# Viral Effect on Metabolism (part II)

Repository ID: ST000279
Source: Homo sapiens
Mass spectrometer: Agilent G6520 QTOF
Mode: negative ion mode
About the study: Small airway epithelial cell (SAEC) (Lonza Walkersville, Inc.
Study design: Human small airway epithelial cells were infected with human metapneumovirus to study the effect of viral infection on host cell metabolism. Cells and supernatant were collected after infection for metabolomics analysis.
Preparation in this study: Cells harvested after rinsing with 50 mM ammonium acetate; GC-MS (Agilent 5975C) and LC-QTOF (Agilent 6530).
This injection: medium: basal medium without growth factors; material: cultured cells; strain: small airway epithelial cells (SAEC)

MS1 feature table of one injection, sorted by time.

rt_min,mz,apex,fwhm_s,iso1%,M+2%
1.15,286.047,1.3e3,65,-,-
1.15,194.985,1.2e3,22,-,-
1.17,344.992,1.2e3,26,-,-
1.19,287.100,1.5e3,31,-,-
1.19,250.033,1.1e3,26,-,-
1.20,263.099,1.1e3,10,-,-
1.22,341.028,1.8e3,58,-,-
1.24,285.262,1.1e3,12,-,-
1.27,307.010,1.6e3,7,-,-
1.27,365.263,1.3e3,38,-,-
1.35,344.989,1.6e3,13,-,-
1.39,327.015,1.9e3,18,-,-
1.39,307.013,1.7e3,30,-,-
1.39,581.362,1.2e3,7,61,-
1.40,258.921,1.3e3,98,-,-
1.42,263.102,1.3e3,5,-,-
1.44,311.169,1.5e3,26,-,-
1.49,276.051,1.1e3,14,-,-
1.50,325.184,1.8e3,65,-,-
1.50,544.965,1.5e3,16,-,-
1.50,293.178,1.2e3,38,-,-
1.50,397.135,1.1e3,9,-,-
1.52,269.247,1.7e3,81,-,-
1.52,194.986,1.3e3,31,-,-
1.52,312.987,1.1e3,37,-,-
1.55,347.015,1.1e3,13,-,-
1.59,344.989,1.2e3,5,-,-
1.60,574.489,3.3e3,8,34,-
1.60,575.488,1.2e3,8,-,-
1.60,286.045,1.2e3,16,-,-
1.62,538.517,1.7e3,7,-,-
1.62,271.019,1.5e3,8,-,-
1.62,287.098,1.4e3,17,-,-
1.62,354.852,1.2e3,69,-,-
1.64,536.502,3.4e3,7,39,-
1.64,596.522,2.5e3,6,-,-
1.64,598.537,1.3e3,7,-,-
1.64,352.856,1.2e3,45,-,-
1.64,599.509,1.2e3,7,56,-
1.65,205.159,3.5e3,6,-,-
1.65,373.295,2.6e3,6,-,-
1.65,401.325,2.6e3,6,-,-
1.65,242.177,1.7e3,5,-,-
1.65,399.312,1.5e3,5,-,-
1.65,365.264,1.5e3,18,-,-
1.65,165.033,1.5e3,7,-,-
1.65,239.236,1.2e3,6,-,-
1.67,313.077,2.4e3,7,-,-
1.67,341.303,2.0e3,6,-,-
1.67,375.310,1.6e3,4,-,-
1.67,311.165,1.2e3,12,-,-
1.69,223.030,2.5e3,5,-,-
1.69,239.060,2.5e3,5,-,-
1.69,842.584,2.3e3,7,-,-
1.69,236.177,1.1e3,5,-,-
1.69,803.580,1.1e3,4,-,-
1.69,830.603,1.1e3,6,-,-
1.70,807.587,1.7e3,6,-,-
1.70,906.584,1.2e3,11,-,-
1.72,781.477,2.6e3,8,-,-
1.72,736.514,2.5e3,6,-,-
1.72,783.447,2.1e3,8,-,-
1.72,773.466,2.0e3,7,-,-
1.72,588.336,1.3e3,8,-,-
1.72,639.374,1.2e3,18,-,-
1.72,929.547,1.1e3,4,-,-
1.74,564.342,3.1e3,10,-,-
1.74,738.496,2.7e3,7,-,-
1.74,404.233,2.3e3,15,-,-
1.74,767.518,2.3e3,10,-,-
1.74,671.457,2.3e3,13,-,-
1.74,633.393,1.9e3,8,-,-
1.74,565.329,1.9e3,19,-,-
1.74,420.244,1.8e3,7,-,-
1.74,539.317,1.6e3,10,-,-
1.74,799.484,1.5e3,7,-,-
1.74,798.498,1.5e3,14,-,-
1.74,651.376,1.4e3,6,-,-
1.74,634.383,1.3e3,7,-,-
1.74,604.336,1.3e3,4,-,-
1.74,781.570,1.3e3,8,-,-
1.74,117.001,1.2e3,8,-,-
1.74,729.433,1.1e3,9,-,-
1.74,452.244,1.1e3,6,-,-
1.75,502.253,3.7e3,8,-,-
1.75,463.285,3.3e3,8,-,-
1.75,291.103,3.2e3,9,-,-
1.75,462.280,2.5e3,12,-,-
1.75,616.468,2.4e3,24,-,-
1.75,625.387,2.4e3,10,53,-
1.75,318.147,2.3e3,13,-,-
1.75,590.351,2.3e3,8,-,-
1.75,457.284,2.3e3,14,-,-
1.75,735.531,2.2e3,20,-,-
1.75,377.188,2.0e3,11,-,-
1.75,263.104,2.0e3,17,-,-
1.75,757.441,1.8e3,7,-,-
1.75,619.346,1.7e3,5,-,-
1.75,593.334,1.7e3,15,-,-
1.75,415.264,1.6e3,9,-,-
1.75,383.121,1.6e3,8,-,-
1.75,545.303,1.6e3,8,-,-
1.75,306.152,1.5e3,6,-,-
1.75,539.309,1.4e3,10,-,-
1.75,528.277,1.4e3,7,-,-
1.75,629.362,1.4e3,12,-,-
1.75,733.541,1.3e3,4,-,-
1.75,541.296,1.2e3,12,-,-
1.75,669.403,1.2e3,6,-,-
1.75,758.432,1.1e3,6,-,-
1.75,506.294,1.1e3,8,-,-
1.77,418.253,3.2e3,8,-,-
1.77,661.372,3.0e3,9,59,-
1.77,365.111,2.9e3,8,-,-
1.77,474.274,2.9e3,5,-,-
1.77,334.145,2.8e3,9,-,-
1.77,446.270,2.8e3,8,-,-
1.77,220.064,2.5e3,10,-,-
1.77,361.191,2.2e3,9,-,-
1.77,486.256,2.0e3,9,-,-
1.77,737.520,2.0e3,5,-,-
1.77,61.989,2.0e3,9,-,-
1.77,530.293,1.8e3,7,-,-
1.77,369.104,1.6e3,5,-,-
1.77,554.337,1.5e3,21,-,-
1.77,289.120,1.5e3,10,-,-
1.77,492.299,1.5e3,8,-,-
1.77,456.257,1.5e3,10,-,-
1.77,286.049,1.5e3,5,-,-
1.77,775.437,1.4e3,9,68,78
1.77,584.339,1.3e3,11,-,-
1.77,429.252,1.3e3,10,-,-
1.77,606.348,1.2e3,6,-,-
1.77,485.280,1.2e3,15,-,-
1.77,580.348,1.2e3,7,-,-
1.79,274.053,3.6e3,8,-,-
1.79,391.240,3.5e3,5,42,-
1.79,472.256,2.9e3,9,-,-
1.79,220.067,2.8e3,12,-,-
1.79,388.134,2.6e3,9,-,-
1.79,583.349,2.5e3,20,-,-
1.79,339.034,2.4e3,8,-,-
1.79,617.358,2.4e3,7,62,-
1.79,257.047,2.4e3,11,-,-
1.79,347.213,2.0e3,22,-,-
1.79,430.248,2.0e3,11,-,-
1.79,497.279,2.0e3,7,-,-
1.79,574.313,1.9e3,8,-,-
1.79,500.266,1.9e3,6,-,-
1.79,132.997,1.9e3,47,-,-
1.79,261.128,1.8e3,12,-,-
1.79,689.363,1.7e3,6,-,-
1.79,600.373,1.5e3,11,-,-
1.79,350.115,1.5e3,5,-,-
1.79,691.357,1.4e3,4,-,-
1.79,563.349,1.4e3,10,-,-
1.79,544.305,1.4e3,9,-,-
1.79,468.252,1.3e3,8,-,-
1.79,589.368,1.3e3,10,-,-
1.79,498.270,1.3e3,8,-,-
1.79,527.283,1.2e3,7,-,-
1.79,627.360,1.1e3,16,-,-
1.80,635.362,3.7e3,13,40,59
1.80,515.289,3.6e3,10,-,-
1.80,325.021,3.1e3,5,-,-
1.80,304.169,2.9e3,13,-,-
1.80,503.282,2.7e3,14,-,-
1.80,529.290,2.7e3,12,-,-
1.80,513.292,2.7e3,11,-,-
1.80,365.226,2.4e3,6,-,-
1.80,471.269,2.3e3,12,-,-
1.80,556.325,2.1e3,19,-,-
1.80,499.283,2.1e3,10,-,-
1.80,501.275,2.1e3,9,-,-
1.80,543.302,1.9e3,9,-,-
1.80,444.252,1.8e3,14,-,-
1.80,538.329,1.7e3,16,-,-
1.80,505.278,1.7e3,10,-,-
1.80,495.279,1.6e3,16,-,-
1.80,289.073,1.5e3,57,-,-
1.80,327.021,1.5e3,8,-,-
1.80,575.312,1.5e3,7,-,-
1.80,690.365,1.5e3,6,-,-
1.80,649.346,1.5e3,11,-,-
1.80,232.923,1.4e3,5,-,-
1.80,276.051,1.3e3,5,-,-
1.80,390.133,1.2e3,6,-,-
1.80,464.277,1.1e3,8,-,-
1.82,517.286,3.4e3,13,-,-
1.82,174.059,3.2e3,12,-,-
1.82,318.261,1.6e3,9,-,-
1.82,557.321,1.5e3,11,-,-
1.82,406.252,1.5e3,14,-,-
1.82,174.955,1.4e3,10,-,-
1.82,217.102,1.3e3,10,-,-
1.82,451.304,1.2e3,10,-,-
1.82,672.454,1.1e3,12,-,-
1.84,188.940,3.4e3,10,-,-
1.84,822.575,2.1e3,16,-,-
1.84,752.540,1.8e3,23,-,-
1.84,537.332,1.5e3,11,-,-
1.84,491.282,1.3e3,7,-,-
1.85,734.530,3.0e3,20,-,-
1.85,736.523,2.8e3,19,68,-
1.85,204.913,2.6e3,10,-,-
1.85,176.983,2.5e3,13,-,-
1.85,780.570,2.4e3,25,-,-
1.85,767.526,2.0e3,23,-,-
1.85,667.421,1.7e3,9,62,-
1.85,843.584,1.3e3,6,-,-
1.85,695.460,1.2e3,8,-,-
1.87,599.378,3.1e3,19,-,-
1.87,603.347,1.7e3,14,-,-
1.87,693.442,1.3e3,13,-,-
1.89,420.263,1.3e3,9,-,-
1.89,781.549,1.2e3,9,-,-
1.90,511.318,2.1e3,12,-,-
1.90,460.309,1.9e3,9,-,-
1.90,758.563,1.6e3,29,-,-
1.90,464.297,1.4e3,11,-,-
1.92,476.336,3.2e3,6,-,-
1.92,511.324,2.0e3,10,-,-
1.92,697.295,1.7e3,11,-,-
1.92,364.237,1.7e3,15,-,-
1.92,537.341,1.5e3,10,-,-
1.92,563.356,1.2e3,11,-,-
1.92,751.552,1.1e3,10,-,-
1.92,643.425,1.1e3,11,-,-
1.94,534.487,3.2e3,20,47,-
1.94,842.587,3.1e3,18,66,-
1.94,450.334,2.6e3,4,-,-
1.94,814.558,2.6e3,22,-,-
1.94,365.229,2.4e3,9,-,-
1.94,759.565,2.3e3,24,-,-
1.94,387.309,2.1e3,21,-,-
1.94,733.539,1.4e3,12,-,-
1.94,510.487,1.3e3,18,-,-
1.94,774.557,1.3e3,8,57,-
1.94,580.358,1.3e3,20,-,-
1.94,600.383,1.2e3,12,-,-
1.94,782.556,1.1e3,12,-,-
1.94,826.541,1.1e3,10,-,-
1.94,728.525,1.1e3,16,-,-
1.95,297.049,2.4e3,13,-,-
1.95,91.023,1.8e3,11,-,-
1.95,242.177,1.8e3,23,-,-
1.95,830.609,1.8e3,10,-,-
1.95,695.313,1.7e3,12,-,-
1.95,624.409,1.6e3,9,-,-
1.95,760.542,1.3e3,27,-,-
1.95,225.027,1.3e3,10,-,-
1.95,439.082,1.3e3,7,-,-
1.95,651.515,1.3e3,14,-,-
1.95,436.281,1.2e3,10,-,-
1.95,473.391,1.2e3,9,-,-
1.95,461.033,1.2e3,14,-,-
1.95,748.545,1.2e3,5,-,-
1.95,673.476,1.1e3,14,-,-
1.95,385.170,1.1e3,6,-,-
1.97,240.061,2.2e3,10,-,-
1.97,644.597,2.0e3,20,46,-
1.97,508.471,1.7e3,19,54,-
1.97,594.507,1.7e3,15,58,-
1.97,803.586,1.5e3,19,-,-
1.97,311.082,1.4e3,6,-,-
1.97,700.522,1.3e3,13,-,-
1.97,445.363,1.2e3,9,-,-
1.97,672.467,1.2e3,17,-,-
1.97,625.501,1.1e3,13,-,-
1.97,645.441,1.1e3,12,-,-
1.97,653.530,1.1e3,7,-,-
1.99,149.008,2.8e3,11,-,-
1.99,706.632,2.6e3,20,54,-
1.99,648.626,2.3e3,31,45,-
1.99,529.462,1.8e3,15,-,-
1.99,750.552,1.7e3,11,-,-
1.99,832.588,1.6e3,13,-,-
1.99,240.241,1.5e3,18,-,-
1.99,241.061,1.2e3,10,-,-
1.99,645.449,1.1e3,16,-,-
2.00,375.309,3.1e3,17,-,-
2.00,423.322,2.0e3,17,-,-
2.00,647.615,1.8e3,30,-,-
2.00,774.548,1.6e3,14,46,-
2.00,834.586,1.3e3,9,53,-
2.00,192.072,1.3e3,19,-,-
2.02,313.275,2.5e3,16,-,-
2.02,166.048,2.4e3,21,-,-
2.02,308.296,2.2e3,14,-,-
2.02,267.267,1.8e3,12,-,-
2.02,396.348,1.7e3,17,-,-
2.02,224.030,1.6e3,15,-,-
2.02,708.645,1.5e3,19,-,-
2.02,756.548,1.4e3,11,-,-
2.02,385.163,1.3e3,16,-,-
2.02,568.493,1.1e3,15,-,-
2.04,399.311,3.6e3,17,-,-
2.04,439.077,1.5e3,5,-,-
2.04,403.341,1.4e3,18,-,-
2.04,828.589,1.3e3,10,-,-
2.04,620.597,1.1e3,16,-,-
2.05,401.055,3.5e3,18,32,-
2.05,148.041,1.5e3,17,-,-
2.05,503.163,1.4e3,22,-,-
2.07,1069.304,2.2e3,14,-,-
2.07,339.291,1.4e3,11,-,-
2.09,366.109,2.4e3,24,-,-
2.09,299.116,1.7e3,14,-,-
2.09,338.333,1.2e3,17,-,-
2.10,133.066,3.6e3,17,-,-
2.10,741.182,3.2e3,18,42,105
2.10,344.168,1.5e3,10,-,-
2.10,459.378,1.3e3,11,-,-
2.10,749.170,1.1e3,17,-,-
2.12,123.012,3.4e3,25,-,-
2.12,543.153,3.0e3,18,-,-
2.12,365.097,1.9e3,19,-,-
2.12,415.039,1.2e3,17,-,-
2.14,233.190,2.9e3,16,22,-
2.14,529.158,2.4e3,17,-,-
2.14,247.169,2.2e3,18,-,-
2.14,221.164,2.1e3,17,-,-
2.14,206.163,1.9e3,19,-,-
2.14,115.039,1.3e3,34,-,-
2.14,1085.279,1.2e3,14,-,-
2.14,345.173,1.1e3,9,-,-
2.14,221.083,1.1e3,9,-,-
2.15,481.202,1.7e3,14,39,-
2.15,407.053,1.2e3,20,-,-
2.15,461.292,1.1e3,11,-,-
2.17,265.108,2.1e3,13,-,-
2.17,390.812,1.3e3,25,-,-
2.17,765.152,1.2e3,17,-,-
2.17,377.257,1.2e3,9,-,-
2.19,386.817,1.6e3,22,-,-
2.19,365.257,1.6e3,9,-,-
2.19,225.084,1.5e3,16,-,-
2.19,180.061,1.3e3,22,-,-
2.19,145.052,1.2e3,14,-,-
2.19,211.071,1.2e3,8,-,-
2.19,757.158,1.2e3,16,-,-
2.20,227.107,2.8e3,8,-,-
2.20,71.014,2.6e3,25,-,-
2.20,212.075,1.9e3,11,-,-
2.20,144.045,1.9e3,11,-,-
2.20,271.086,1.4e3,9,-,-
2.20,352.855,1.3e3,77,-,-
2.20,254.219,1.2e3,11,-,-
2.20,185.153,1.1e3,40,-,-
2.20,421.047,1.1e3,20,-,-
2.20,135.046,1.1e3,22,-,-
2.22,354.853,1.7e3,17,-,-
2.22,388.815,1.5e3,28,-,-
2.24,404.104,3.1e3,12,-,-
2.24,383.064,1.1e3,20,-,-
2.24,242.175,1.1e3,17,-,-
2.25,1029.612,1.9e3,12,52,-
2.25,1027.599,1.5e3,11,-,-
2.25,973.588,1.4e3,10,-,-
2.27,173.958,2.1e3,12,-,-
2.27,684.595,1.8e3,15,-,-
2.27,1001.583,1.6e3,13,77,36
2.27,365.106,1.2e3,9,-,-
2.29,293.178,2.6e3,11,-,-
2.29,972.603,1.8e3,15,-,-
2.29,682.589,1.7e3,12,-,-
2.29,684.601,1.5e3,9,-,-
2.29,736.531,1.4e3,14,-,-
2.29,499.146,1.3e3,8,-,-
2.29,95.013,1.3e3,22,-,-
2.29,774.554,1.3e3,7,-,-
2.29,220.066,1.2e3,11,-,-
2.29,773.579,1.2e3,13,-,-
2.30,136.936,3.6e3,10,-,-
2.30,235.044,2.6e3,8,-,-
2.30,882.997,2.6e3,15,27,-
2.30,165.028,1.9e3,5,-,-
2.30,202.055,1.7e3,14,-,-
2.30,183.010,1.6e3,12,-,-
2.30,291.100,1.6e3,11,-,-
2.30,168.967,1.5e3,6,-,-
2.30,129.091,1.3e3,72,-,-
2.30,132.996,1.2e3,41,-,-
2.32,247.045,3.6e3,7,-,-
2.32,174.956,1.6e3,10,-,-
2.32,280.981,1.5e3,12,-,-
2.32,112.985,1.4e3,42,-,-
2.32,306.996,1.2e3,17,-,-
2.34,181.071,1.6e3,31,-,-
2.34,230.995,1.4e3,12,-,-
2.34,156.946,1.2e3,6,-,-
2.34,262.076,1.2e3,26,-,-
2.35,325.184,3.5e3,15,25,-
2.35,311.168,3.3e3,13,30,-
2.35,137.028,2.3e3,13,-,-
2.35,339.199,2.1e3,13,-,-
2.35,297.151,1.8e3,14,-,-
2.35,727.993,1.8e3,29,-,-
2.35,706.993,1.5e3,128,-,-
2.35,155.947,1.4e3,8,-,-
